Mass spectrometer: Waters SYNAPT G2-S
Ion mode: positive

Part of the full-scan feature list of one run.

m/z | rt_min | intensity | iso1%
230.137 | 6.59 | 4.4e2 | -
387.092 | 6.59 | 4.1e2 | -
295.170 | 6.59 | 3.8e2 | -
289.084 | 6.59 | 3.3e2 | -
199.105 | 6.59 | 2.8e2 | -
336.148 | 6.60 | 4.1e2 | -
332.053 | 6.60 | 3.6e2 | -
305.153 | 6.60 | 3.4e2 | -
517.164 | 6.60 | 3.1e2 | -
429.233 | 6.60 | 2.9e2 | -
277.111 | 6.62 | 3.4e2 | -
311.165 | 6.64 | 4.2e2 | -
404.087 | 6.64 | 3.3e2 | -
533.335 | 6.64 | 3.3e2 | -
261.128 | 6.64 | 3.2e2 | -
345.092 | 6.64 | 2.9e2 | -
542.556 | 6.66 | 4.0e2 | -
556.432 | 6.66 | 3.9e2 | -
500.474 | 6.66 | 3.1e2 | -
431.158 | 6.66 | 3.0e2 | -
751.220 | 6.66 | 2.8e2 | -
522.588 | 6.66 | 2.8e2 | -
613.172 | 6.67 | 4.6e2 | -
401.214 | 6.67 | 4.2e2 | -
387.124 | 6.67 | 4.0e2 | -
366.405 | 6.67 | 3.9e2 | -
395.161 | 6.67 | 3.3e2 | -
346.342 | 6.67 | 3.2e2 | -
801.227 | 6.69 | 4.2e2 | -
269.018 | 6.69 | 4.1e2 | -
289.089 | 6.69 | 3.7e2 | -
551.620 | 6.71 | 5.3e2 | -
644.483 | 6.71 | 3.0e2 | -
329.099 | 6.71 | 2.8e2 | -
454.152 | 6.72 | 5.0e2 | -
417.098 | 6.72 | 4.7e2 | -
528.190 | 6.72 | 3.7e2 | -
570.592 | 6.72 | 3.7e2 | -
837.234 | 6.72 | 3.2e2 | -
339.222 | 6.75 | 4.9e2 | -
